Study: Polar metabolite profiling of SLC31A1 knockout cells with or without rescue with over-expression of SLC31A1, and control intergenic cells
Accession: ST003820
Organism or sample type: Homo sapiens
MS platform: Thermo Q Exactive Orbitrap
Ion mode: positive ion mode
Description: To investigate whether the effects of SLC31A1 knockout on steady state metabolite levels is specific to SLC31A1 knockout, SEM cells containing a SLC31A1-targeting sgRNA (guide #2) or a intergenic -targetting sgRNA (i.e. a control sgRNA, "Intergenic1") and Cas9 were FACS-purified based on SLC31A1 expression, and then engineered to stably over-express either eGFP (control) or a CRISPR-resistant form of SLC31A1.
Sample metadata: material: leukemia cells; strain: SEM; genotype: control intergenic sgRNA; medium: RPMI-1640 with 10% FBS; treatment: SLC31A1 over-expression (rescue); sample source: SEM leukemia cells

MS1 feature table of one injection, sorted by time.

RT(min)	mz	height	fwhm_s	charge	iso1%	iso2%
8.25	144.065	4.9e5	69	-	-	-
8.25	233.150	2.4e5	30	-	-	-
8.27	162.076	1.9e6	41	1	7	11
8.27	244.129	1.8e6	16	-	-	-
8.27	140.082	8.6e5	22	-	-	-
8.27	161.056	8.4e5	11	-	-	-
8.27	184.064	8.0e5	16	-	-	-
8.27	164.067	7.9e5	62	-	-	-
8.27	186.087	5.4e5	30	-	-	-
8.27	166.061	4.5e5	34	-	-	-
8.27	188.035	4.5e5	14	-	-	-
8.27	233.915	4.4e5	50	-	-	-
8.27	209.003	4.0e5	24	-	-	-
8.27	187.225	3.7e5	91	-	-	-
8.27	355.234	3.0e5	19	-	-	-
8.27	287.135	3.0e5	13	-	-	-
8.27	106.089	2.2e5	18	-	-	-
8.27	107.083	2.2e5	14	-	-	-
8.27	131.162	1.7e5	59	-	-	-
8.30	123.055	2.5e6	21	1	8	-
8.30	306.130	1.7e6	16	1	12	-
8.30	171.064	9.9e5	13	-	-	-
8.30	187.144	3.4e5	198	-	-	-
8.30	291.119	3.1e5	57	-	-	-
8.30	317.146	2.7e5	13	-	-	-
8.30	74.024	2.5e5	18	-	-	-
8.30	100.076	2.3e5	73	-	-	-
8.30	246.181	1.7e5	13	-	-	-
8.33	154.043	1.9e6	14	-	-	-
8.33	174.063	1.1e6	11	-	-	-
8.33	247.129	9.7e5	14	-	-	-
8.33	231.145	7.5e5	16	-	-	-
8.33	106.082	4.4e5	18	-	-	-
8.33	194.049	4.0e5	13	-	-	-
8.33	77.027	2.5e5	13	-	-	-
8.33	167.053	2.2e5	13	-	-	-
8.33	273.254	2.1e5	48	-	-	-
8.33	106.091	2.0e5	13	-	-	-
8.33	471.293	1.8e5	11	-	-	-
8.35	211.071	1.2e6	14	-	-	-
8.35	236.150	1.2e6	18	2	19	-
8.35	167.081	8.6e5	30	-	-	-
8.35	406.132	4.8e5	25	-	-	-
8.35	224.113	4.1e5	14	-	-	-
8.35	106.083	3.0e5	14	-	-	-
8.35	185.046	2.1e5	6	-	-	-
8.35	173.066	2.1e5	14	-	-	-
8.35	269.099	1.9e5	53	-	-	-
8.38	307.040	1.5e6	10	-	-	-
8.38	279.119	5.0e5	16	-	-	-
8.38	197.092	3.4e5	14	-	-	-
8.38	247.030	2.6e5	10	-	-	-
8.38	281.043	2.0e5	13	-	-	-
8.38	181.059	1.9e5	18	-	-	-
8.38	106.081	1.8e5	18	-	-	-
8.41	186.076	1.3e6	13	1	13	-
8.41	241.082	6.7e5	22	-	-	-
8.41	109.040	5.6e5	14	-	-	-
8.41	276.119	4.5e5	24	-	-	-
8.41	306.044	3.2e5	11	-	-	-
8.41	229.062	2.7e5	11	-	-	-
8.41	203.082	2.2e5	13	-	-	-
8.41	329.022	1.9e5	8	-	-	-
8.43	344.091	2.4e6	11	1	15	-
8.43	169.061	1.4e6	19	-	-	-
8.43	121.040	1.4e6	13	-	-	-
8.43	194.118	8.0e5	85	-	-	-
8.43	204.063	7.6e5	21	-	-	-
8.43	203.074	6.6e5	19	-	-	-
8.43	361.208	6.2e5	16	-	-	-
8.43	140.071	5.7e5	13	-	-	-
8.43	149.034	5.7e5	14	-	-	-
8.43	151.050	5.4e5	11	-	-	-
8.43	98.984	5.2e5	13	-	-	-
8.43	140.011	2.9e5	10	-	-	-
8.43	291.022	2.5e5	8	-	-	-
8.46	306.014	2.5e6	11	-	-	-
8.46	139.050	1.5e6	29	-	-	-
8.46	180.087	1.2e6	13	-	-	-
8.46	227.102	1.2e6	27	-	-	-
8.46	308.013	1.1e6	11	-	-	-
8.46	214.071	1.1e6	14	-	-	-
8.46	292.115	9.1e5	10	-	-	-
8.46	216.050	9.0e5	13	-	-	-
8.46	228.098	8.4e5	25	-	-	-
8.46	173.021	8.1e5	10	-	-	-
8.46	245.113	7.5e5	21	-	-	-
8.46	206.102	6.6e5	16	-	-	-
8.46	150.076	5.3e5	19	-	-	-
8.46	181.008	4.2e5	11	-	-	-
8.46	350.121	3.2e5	6	-	-	-
8.46	178.123	2.8e5	80	-	-	-
8.46	285.014	2.8e5	8	-	-	-
8.46	413.127	2.4e5	10	-	-	-
8.46	279.159	2.4e5	65	-	-	-
8.49	160.060	2.3e6	14	-	-	-
8.49	666.132	8.3e5	14	1	22	-
8.49	203.056	7.5e5	19	-	-	-
8.49	259.092	6.0e5	17	-	-	-
8.49	203.058	5.8e5	17	-	-	-
8.49	183.098	5.1e5	17	-	-	-
8.49	472.240	3.7e5	13	-	-	-
8.49	260.197	3.4e5	24	-	-	-
8.49	211.019	3.3e5	8	-	-	-
8.49	203.079	3.1e5	17	-	-	-
8.49	165.051	2.1e5	8	-	-	-
8.49	703.575	2.0e5	13	-	-	-
8.49	284.982	1.9e5	8	-	-	-
8.49	115.050	1.8e5	8	-	-	-
8.51	319.005	2.0e6	16	1	14	11
8.51	142.050	1.8e6	70	-	-	-
8.51	199.071	8.1e5	25	-	-	-
8.51	288.084	6.0e5	16	-	-	-
8.51	143.038	6.0e5	8	-	-	-
8.51	333.060	5.0e5	10	-	-	-
8.51	179.074	4.6e5	13	-	-	-
8.51	284.197	4.1e5	64	-	-	-
8.51	377.100	2.2e5	8	-	-	-
8.51	305.098	1.9e5	21	-	-	-
8.51	352.090	1.8e5	6	-	-	-
8.51	565.999	1.7e5	11	-	-	-
8.54	245.993	1.6e6	8	-	-	-
8.54	303.049	1.4e6	11	-	-	-
8.54	326.125	8.1e5	11	-	-	-
8.54	158.154	8.0e5	136	-	-	-
8.54	319.023	6.6e5	13	-	-	-
8.54	247.991	6.5e5	10	-	-	-
8.54	325.032	3.8e5	16	-	-	-
8.54	302.053	3.6e5	6	-	-	-
8.54	200.040	2.4e5	8	-	-	-
8.54	230.139	1.9e5	61	-	-	-
8.54	758.570	1.8e5	18	-	-	-
8.57	174.087	1.2e6	16	-	-	-
8.57	347.089	1.2e6	13	-	-	-
8.57	275.087	8.5e5	16	-	-	-
8.57	328.105	5.8e5	11	-	-	-
8.57	229.118	5.0e5	46	-	-	-
8.57	332.075	4.9e5	10	-	-	-
8.57	274.051	4.3e5	11	-	-	-
8.57	203.054	3.8e5	32	-	-	-
8.57	145.061	3.6e5	25	-	-	-
8.57	346.093	3.3e5	8	-	-	-
8.57	330.130	3.2e5	14	-	-	-
8.57	281.067	3.0e5	8	-	-	-
8.57	169.133	3.0e5	193	-	-	-
8.57	208.072	2.9e5	21	-	-	-
8.57	183.040	2.1e5	16	-	-	-
8.57	202.988	2.0e5	14	-	-	-
8.59	226.082	2.5e6	11	1	9	-
8.59	235.092	2.4e6	14	1	6	-
8.59	107.024	2.3e6	8	-	-	-
8.59	190.071	2.2e6	17	-	-	-
8.59	354.039	1.7e6	10	1	17	-
8.59	172.060	1.5e6	22	-	-	-
8.59	405.108	1.5e6	19	1	20	-
8.59	146.081	1.4e6	14	-	-	-
8.59	207.097	1.3e6	17	-	-	-
8.59	134.081	1.2e6	10	-	-	-
8.59	144.042	1.1e6	8	-	-	-
8.59	127.050	1.0e6	22	-	-	-
8.59	203.076	9.1e5	19	-	-	-
8.59	256.093	8.9e5	30	-	-	-
8.59	261.072	8.2e5	16	-	-	-
8.59	287.068	8.0e5	8	-	-	-
8.59	216.098	8.0e5	14	-	-	-
8.59	297.097	7.5e5	11	-	-	-
8.59	165.027	6.9e5	8	-	-	-
8.59	197.056	6.2e5	21	-	-	-
8.59	216.087	5.9e5	11	-	-	-
8.59	257.077	5.6e5	13	-	-	-
8.59	563.112	5.4e5	11	-	-	-
8.59	236.113	4.3e5	6	-	-	-
8.59	407.023	4.2e5	11	-	-	-
8.59	115.075	3.9e5	25	-	-	-
8.59	250.092	3.4e5	27	-	-	-
8.59	207.048	3.2e5	17	-	-	-
8.59	202.082	3.1e5	16	-	-	-
8.59	288.119	3.0e5	19	-	-	-
8.59	277.103	2.9e5	22	-	-	-
8.59	182.033	2.8e5	22	-	-	-
8.59	274.103	2.8e5	13	-	-	-
8.59	98.096	2.7e5	22	-	-	-
8.59	271.092	2.4e5	25	-	-	-
8.59	231.061	2.3e5	21	-	-	-
8.59	96.081	2.3e5	61	-	-	-
8.59	268.093	2.1e5	10	-	-	-
8.59	79.029	2.1e5	10	-	-	-
8.59	254.175	2.0e5	69	-	-	-
8.59	200.067	1.8e5	13	-	-	-
8.62	234.077	1.9e6	11	-	-	-
8.62	246.108	1.8e6	10	-	-	-
8.62	175.071	1.8e6	25	-	-	-
8.62	130.050	1.7e6	19	-	-	-
8.62	205.118	1.7e6	10	-	-	-
8.62	324.028	1.6e6	13	-	-	-
8.62	401.215	1.6e6	16	1	14	-
8.62	231.097	1.6e6	17	-	-	-
8.62	238.092	1.6e6	17	-	-	-
8.62	322.107	1.5e6	10	-	-	-
8.62	205.082	1.4e6	16	-	-	-
8.62	187.108	1.3e6	11	-	-	-
8.62	247.092	1.1e6	24	-	-	-
8.62	326.089	1.1e6	10	-	-	-
8.62	153.029	1.0e6	10	-	-	-
8.62	194.102	1.0e6	11	-	-	-
8.62	286.103	8.6e5	16	-	-	-
8.62	232.081	8.2e5	22	-	-	-
8.62	147.076	8.1e5	21	-	-	-
8.62	272.088	8.0e5	14	-	-	-
8.62	183.076	7.6e5	19	-	-	-
8.62	220.082	7.5e5	27	-	-	-
8.62	244.092	6.4e5	13	-	-	-
8.62	214.083	6.0e5	24	-	-	-
8.62	250.051	5.5e5	10	-	-	-
8.62	184.108	5.1e5	16	-	-	-
8.62	202.071	4.4e5	14	-	-	-
8.62	265.103	4.0e5	11	-	-	-
8.62	266.087	3.9e5	21	-	-	-
8.62	126.055	3.7e5	30	-	-	-
8.62	317.182	3.6e5	13	-	-	-
8.62	273.108	3.5e5	24	-	-	-
8.62	313.176	3.2e5	19	-	-	-
8.62	243.061	3.2e5	27	-	-	-
8.62	346.125	3.1e5	16	-	-	-
8.62	193.133	2.8e5	77	-	-	-
8.62	170.165	2.7e5	30	-	-	-
8.62	233.113	2.7e5	16	-	-	-
8.62	275.135	2.7e5	13	-	-	-
8.62	186.052	2.4e5	27	-	-	-
8.62	163.071	2.4e5	24	-	-	-
8.62	244.118	2.4e5	11	-	-	-
8.62	400.244	2.3e5	29	-	-	-
8.62	366.976	2.3e5	10	-	-	-
8.62	384.150	2.3e5	27	-	-	-
8.62	262.092	2.1e5	14	-	-	-
8.65	228.196	2.2e6	81	-	-	-
8.65	201.087	2.0e6	16	1	12	-
8.65	172.133	1.8e6	89	-	-	-
8.65	402.068	1.4e6	8	-	-	-
8.65	375.199	9.0e5	19	-	-	-
8.65	142.061	8.9e5	14	-	-	-
8.65	226.180	8.1e5	86	-	-	-
8.65	174.076	7.2e5	33	-	-	-
8.65	401.072	6.9e5	6	-	-	-
8.65	263.000	6.5e5	6	-	-	-
8.65	342.120	6.4e5	8	-	-	-
8.65	149.023	5.9e5	91	-	-	-
8.65	230.113	5.8e5	19	-	-	-
8.65	193.082	5.8e5	19	-	-	-
8.65	156.029	4.8e5	16	-	-	-
8.65	201.051	4.5e5	16	-	-	-
8.65	172.024	4.4e5	8	-	-	-
8.65	176.055	4.2e5	14	-	-	-
8.65	128.034	3.1e5	24	-	-	-
8.65	190.119	3.0e5	25	-	-	-
8.65	188.055	3.0e5	17	-	-	-
8.65	186.040	2.9e5	17	-	-	-
8.65	230.066	2.8e5	16	-	-	-
8.65	200.164	2.6e5	72	-	-	-
8.65	213.094	2.6e5	17	-	-	-
8.65	170.045	2.6e5	16	-	-	-
8.65	198.112	2.6e5	69	-	-	-
8.65	72.044	2.5e5	38	-	-	-
8.65	373.208	2.5e5	16	-	-	-
8.67	336.022	1.7e6	8	-	-	-
8.67	338.342	1.5e6	19	1	26	-
8.67	191.103	1.2e6	14	-	-	-
8.67	118.050	1.2e6	24	-	-	-
8.67	154.061	1.0e6	16	-	-	-
8.67	257.048	8.4e5	8	-	-	-
8.67	246.061	6.6e5	11	-	-	-
8.67	314.085	6.5e5	8	-	-	-
8.67	364.017	5.4e5	11	-	-	-
8.67	335.026	4.7e5	6	-	-	-
8.67	218.066	4.0e5	19	-	-	-
8.67	146.045	3.7e5	17	-	-	-
8.67	248.077	3.6e5	19	-	-	-
8.67	360.140	3.3e5	13	-	-	-
8.67	190.035	3.2e5	13	-	-	-
8.67	278.087	3.0e5	17	-	-	-
8.67	212.165	2.6e5	78	-	-	-
8.67	166.071	2.6e5	27	-	-	-
8.67	208.045	2.4e5	11	-	-	-
8.70	112.087	1.5e6	10	-	-	-
8.70	236.077	1.0e6	19	-	-	-
8.70	337.031	8.0e5	14	-	-	-
8.70	263.087	6.1e5	16	-	-	-
8.70	191.066	4.8e5	17	-	-	-
8.70	323.071	4.3e5	10	-	-	-
8.70	137.071	3.9e5	38	-	-	-
8.70	200.055	3.5e5	21	-	-	-
8.70	124.051	3.4e5	8	-	-	-
8.70	140.034	3.4e5	11	-	-	-
8.70	237.072	3.1e5	8	-	-	-
8.70	236.014	3.1e5	11	-	-	-
8.70	127.087	3.1e5	24	-	-	-
8.70	224.076	3.0e5	8	-	-	-
8.70	85.076	2.5e5	19	-	-	-
8.70	112.039	2.4e5	24	-	-	-
8.70	174.040	2.1e5	11	-	-	-
8.73	113.107	2.6e6	78	-	-	-
8.73	302.071	1.6e6	13	-	-	-
8.73	213.087	5.9e5	29	-	-	-
8.73	184.144	4.7e5	11	-	-	-
8.73	227.066	4.2e5	33	-	-	-
8.73	307.027	3.2e5	10	-	-	-
8.73	168.032	3.1e5	8	-	-	-
8.73	430.230	2.8e5	13	-	-	-
8.73	392.288	2.5e5	80	-	-	-
8.73	158.045	1.9e5	13	-	-	-
8.73	194.010	1.9e5	10	-	-	-
8.73	198.097	1.9e5	8	-	-	-
8.75	168.011	2.8e5	10	-	-	-
8.78	393.051	1.9e6	17	-	-	-
8.78	342.044	1.8e6	19	-	-	-
8.78	707.076	1.1e6	16	-	-	-
8.78	389.056	9.6e5	14	-	-	-
8.78	552.060	7.5e5	10	-	-	-
8.78	332.147	5.7e5	17	-	-	-
8.78	159.040	5.6e5	8	-	-	-
8.78	609.057	4.3e5	8	-	-	-
8.78	86.096	3.9e5	19	-	-	-
8.80	719.059	1.9e6	16	-	-	-
8.80	442.059	1.9e6	16	-	-	-
8.80	179.040	1.9e6	17	-	-	-
8.80	287.044	1.6e6	16	-	-	-
8.80	503.051	1.6e6	14	-	-	-
8.80	395.048	1.0e6	14	-	-	-
8.80	605.063	8.7e5	11	-	-	-
8.80	607.060	7.7e5	8	-	-	-
8.80	721.056	7.0e5	11	-	-	-
8.80	181.038	5.9e5	16	-	-	-
8.80	466.058	5.1e5	8	-	-	-
8.80	550.063	5.0e5	6	-	-	-
8.80	260.088	4.9e5	14	-	-	-
8.80	554.057	4.9e5	11	-	-	-
8.80	603.066	4.1e5	14	-	-	-
8.80	98.984	4.0e5	8	-	-	-
8.80	660.064	3.6e5	11	-	-	-
8.80	328.114	3.0e5	14	-	-	-
8.80	79.007	2.7e5	8	-	-	-
8.83	285.047	2.4e6	16	-	-	-
8.83	111.092	2.3e6	81	-	-	-
8.83	292.103	1.3e6	13	-	-	-
8.83	257.996	1.2e6	6	-	-	-
8.83	73.076	1.0e6	16	-	-	-
8.83	164.055	9.4e5	17	-	-	-
8.83	390.061	7.7e5	11	-	-	-
8.83	289.041	6.4e5	16	-	-	-
8.83	97.076	5.0e5	22	-	-	-
8.83	658.067	5.0e5	8	-	-	-
8.83	79.228	3.4e5	14	-	-	-
8.83	79.006	3.2e5	8	-	-	-
8.83	230.077	3.1e5	11	-	-	-
8.83	79.451	2.7e5	6	-	-	-
8.83	662.062	2.7e5	13	-	-	-
8.86	310.113	2.4e6	13	-	-	-
8.86	177.043	1.9e6	19	-	-	-
8.86	283.050	1.4e6	19	-	-	-
8.86	495.063	1.2e6	11	-	-	-
8.86	450.048	1.2e6	16	-	-	-
8.86	84.044	8.9e5	16	-	-	-
8.86	164.029	8.1e5	6	-	-	-
8.86	135.076	3.9e5	8	-	-	-
8.86	172.072	3.6e5	38	-	-	-
8.88	391.053	2.1e6	16	-	-	-
8.88	78.067	2.1e6	11	-	-	-
8.88	194.066	1.7e6	29	-	-	-
8.88	305.084	1.6e6	10	-	-	-
8.88	387.084	1.1e6	11	-	-	-
8.88	316.057	8.3e5	16	-	-	-
8.88	258.054	7.9e5	5	-	-	-
8.88	447.051	7.8e5	11	-	-	-
8.88	550.134	6.8e5	10	-	-	-
8.88	270.110	6.0e5	17	-	-	-
8.88	176.072	5.8e5	11	-	-	-
8.88	124.073	4.8e5	6	-	-	-
8.88	519.040	2.9e5	10	-	-	-
8.91	439.065	2.6e6	13	-	-	-
8.91	133.063	2.1e6	10	-	-	-
8.91	414.065	2.0e6	11	-	-	-
8.91	164.091	2.0e6	13	-	-	-
8.91	388.080	1.8e6	17	-	-	-
8.91	157.074	1.6e6	8	-	-	-
8.91	344.073	1.6e6	10	-	-	-
8.91	129.139	1.6e6	10	-	-	-
8.91	371.042	1.6e6	30	-	-	-
8.91	112.112	1.3e6	6	-	-	-
8.91	385.154	1.3e6	8	-	-	-
8.91	377.050	1.2e6	10	-	-	-
8.91	269.095	1.1e6	11	-	-	-
8.91	258.144	7.9e5	10	-	-	-
8.91	288.055	7.4e5	11	-	-	-
8.91	304.587	6.5e5	8	-	-	-
8.91	258.072	5.9e5	10	-	-	-
8.91	240.099	5.7e5	17	-	-	-
8.91	167.092	5.6e5	8	-	-	-
8.91	196.064	5.3e5	11	-	-	-
8.91	247.973	4.9e5	14	-	-	-
8.91	117.075	4.4e5	11	-	-	-
